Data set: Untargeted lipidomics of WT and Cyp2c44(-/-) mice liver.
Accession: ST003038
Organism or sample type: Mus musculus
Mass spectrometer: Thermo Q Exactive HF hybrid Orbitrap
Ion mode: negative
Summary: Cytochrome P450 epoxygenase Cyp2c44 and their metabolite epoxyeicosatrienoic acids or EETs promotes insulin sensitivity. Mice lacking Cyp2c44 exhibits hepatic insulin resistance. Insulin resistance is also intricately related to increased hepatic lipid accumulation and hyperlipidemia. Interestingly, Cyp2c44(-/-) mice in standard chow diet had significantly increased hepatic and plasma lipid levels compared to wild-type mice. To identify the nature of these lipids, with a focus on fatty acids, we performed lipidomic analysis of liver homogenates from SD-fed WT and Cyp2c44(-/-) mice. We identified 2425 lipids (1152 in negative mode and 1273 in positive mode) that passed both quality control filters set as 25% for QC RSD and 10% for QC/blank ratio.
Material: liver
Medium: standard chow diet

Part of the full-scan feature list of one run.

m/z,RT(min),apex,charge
852.6666,8.40,1.8e5,-
724.4941,8.42,1.9e5,-
767.5420,8.42,1.4e5,-
740.5475,8.44,1.2e6,1
1558.1072,8.44,1.1e6,1
818.5348,8.44,6.7e5,1
834.5654,8.44,5.2e5,-
1494.0551,8.44,4.5e5,1
897.5502,8.44,3.3e5,-
751.5340,8.44,1.9e5,-
1583.0924,8.44,1.4e5,-
649.6135,8.44,1.1e5,-
820.5501,8.46,1.0e6,1
1534.1068,8.46,4.4e5,-
862.5963,8.46,1.4e5,-
200.6412,8.47,6.6e5,-
200.6472,8.47,4.0e5,-
1505.1325,8.47,3.2e5,-
200.8919,8.47,3.0e5,-
792.5318,8.47,2.9e5,1
802.1487,8.47,2.5e5,-
757.3021,8.47,2.2e5,-
809.2526,8.47,2.0e5,-
200.8979,8.47,1.9e5,-
580.4946,8.49,5.6e5,-
796.5509,8.49,2.1e5,-
1465.0784,8.49,1.3e5,1
794.5348,8.51,3.9e5,1
847.5359,8.51,1.1e5,-
1526.0233,8.53,1.3e6,1
221.3884,8.53,1.2e6,-
221.3953,8.53,6.6e5,-
1552.0381,8.53,6.6e5,1
221.6391,8.53,5.9e5,-
892.1246,8.53,4.7e5,-
221.6460,8.53,3.2e5,-
763.4306,8.53,1.9e5,-
762.1252,8.53,1.8e5,-
814.5407,8.55,6.3e5,-
720.4993,8.55,2.9e5,1
726.5082,8.55,1.8e5,-
300.9592,8.55,1.6e5,-
1571.0853,8.55,1.6e5,-
1523.0869,8.57,1.0e6,-
1496.0711,8.57,3.6e5,-
866.5935,8.57,2.3e5,-
300.9678,8.57,1.8e5,-
207.1451,8.57,1.5e5,-
1572.1020,8.59,1.3e6,1
797.6050,8.59,1.2e6,1
904.6074,8.59,1.0e6,1
1598.1176,8.59,9.0e5,1
1478.0240,8.59,7.7e5,1
1510.0875,8.59,1.6e5,-
1596.1048,8.59,1.5e5,1
873.5511,8.61,1.3e6,1
760.5141,8.61,1.0e6,-
591.5722,8.61,6.4e5,1
672.5239,8.61,5.8e5,1
838.5979,8.61,5.5e5,1
621.5824,8.61,5.5e5,1
219.6489,8.61,2.8e5,-
215.3884,8.61,2.5e5,-
219.6556,8.61,2.1e5,-
1480.0379,8.63,1.3e6,1
824.5460,8.63,6.7e5,1
812.5812,8.63,6.7e5,1
659.5122,8.63,2.0e5,-
925.5819,8.63,1.5e5,-
808.5502,8.63,1.3e5,-
749.5818,8.65,7.0e5,-
1507.0573,8.65,6.7e5,1
221.8921,8.65,6.2e5,-
221.8991,8.65,3.9e5,-
1512.1052,8.65,3.5e5,-
222.1429,8.65,3.4e5,-
1484.0630,8.65,3.0e5,-
1536.1019,8.65,2.7e5,1
906.6190,8.65,2.6e5,-
1498.0848,8.65,2.4e5,1
1533.0748,8.65,1.6e5,-
892.6083,8.67,7.8e5,1
922.5799,8.67,3.6e5,-
213.6490,8.69,7.0e5,-
1563.1226,8.69,2.8e5,-
1475.0897,8.69,1.1e5,-
201.1510,8.70,3.9e5,-
1588.1517,8.70,3.1e5,1
201.4018,8.70,1.8e5,-
1484.0994,8.70,1.5e5,-
1509.1082,8.70,1.4e5,1
1538.1389,8.72,8.6e5,-
201.1451,8.72,5.4e5,-
1540.1487,8.72,4.3e5,-
201.3958,8.72,2.5e5,-
872.5622,8.72,2.1e5,-
1582.0858,8.74,1.2e6,1
812.5443,8.74,1.2e6,1
1590.1691,8.74,1.2e6,1
862.5615,8.76,4.4e5,-
207.6552,8.76,3.0e5,-
207.9059,8.76,1.5e5,-
728.5240,8.78,1.3e6,1
1558.0867,8.78,1.2e6,1
698.5142,8.78,6.7e5,-
838.5604,8.78,6.5e5,1
810.5653,8.78,5.5e5,-
207.6489,8.78,5.3e5,-
1498.1301,8.78,3.7e5,-
1527.1201,8.78,3.4e5,-
650.4964,8.78,3.3e5,-
207.8997,8.78,2.7e5,-
864.6128,8.78,2.6e5,-
725.5325,8.78,2.6e5,-
820.5599,8.78,2.0e5,1
827.6251,8.78,1.9e5,-
755.5401,8.78,1.6e5,-
1472.1012,8.78,1.5e5,-
673.4816,8.78,1.5e5,-
928.5947,8.78,1.1e5,-
863.5662,8.80,7.4e5,1
608.5270,8.80,3.2e5,-
1434.0644,8.80,2.5e5,1
801.6118,8.80,1.7e5,-
572.4804,8.80,1.7e5,-
214.1528,8.80,1.3e5,-
762.5443,8.80,1.2e5,-
1407.0492,8.80,1.2e5,1
736.5287,8.82,4.3e5,-
700.5562,8.82,2.7e5,-
880.5314,8.82,2.0e5,1
904.5926,8.82,1.4e5,-
1484.0715,8.84,1.4e6,1
915.5959,8.84,7.6e5,1
814.5605,8.84,3.9e5,1
1541.1315,8.84,3.7e5,-
801.5647,8.84,3.5e5,-
1572.1030,8.84,3.3e5,1
1454.8746,8.84,3.3e5,1
1528.1292,8.84,2.5e5,1
1159.7177,8.84,2.2e5,1
1460.0705,8.86,8.6e5,1
690.5080,8.86,5.4e5,1
1519.0911,8.86,4.3e5,-
1549.1050,8.86,3.6e5,1
1516.1311,8.86,3.5e5,1
1566.1486,8.86,3.0e5,-
1545.1038,8.86,1.7e5,-
1524.1038,8.88,7.8e5,1
815.6306,8.88,7.6e5,-
840.6135,8.88,7.4e5,-
663.6291,8.88,7.3e5,1
762.5667,8.88,6.6e5,1
807.5709,8.88,3.4e5,-
1211.7509,8.88,2.7e5,1
1412.0835,8.88,2.4e5,-
848.6191,8.88,2.1e5,-
300.9600,8.88,1.9e5,-
1387.0737,8.88,1.6e5,-
771.5647,8.90,1.3e6,-
1520.1049,8.90,9.6e5,1
777.6119,8.90,8.8e5,-
1494.0921,8.90,7.0e5,1
1562.1170,8.90,6.6e5,1
840.5745,8.90,3.7e5,1
1568.1651,8.90,3.4e5,1
1589.1428,8.90,3.2e5,-
1546.1170,8.90,2.9e5,1
810.6031,8.90,2.4e5,-
1533.1042,8.90,2.2e5,-
828.5767,8.90,2.1e5,-
768.9395,8.90,1.4e5,-
619.6036,8.90,1.3e5,-
836.5423,8.90,1.3e5,-
686.5737,8.90,1.1e5,-
816.6125,8.92,1.4e6,1
802.5638,8.92,8.0e5,1
1468.8912,8.92,7.3e5,1
1556.1638,8.92,7.2e5,1
620.5257,8.92,6.0e5,-
1530.1474,8.92,4.2e5,1
761.7040,8.92,4.1e5,1
628.5521,8.92,3.5e5,-
941.6136,8.92,3.4e5,1
523.5102,8.92,3.1e5,-
704.5242,8.92,2.4e5,-
738.5455,8.92,1.8e5,-
204.6438,8.92,1.8e5,-
687.5189,8.92,1.5e5,-
721.6710,8.92,1.5e5,-
920.6391,8.92,1.2e5,-
892.5991,8.92,1.2e5,-
204.6498,8.92,1.1e5,-
677.6460,8.93,7.2e5,-
208.1529,8.93,6.1e5,-
1582.1778,8.93,5.3e5,1
890.6313,8.93,5.2e5,1
900.5949,8.93,4.3e5,-
208.1592,8.93,4.2e5,-
614.5192,8.93,3.9e5,-
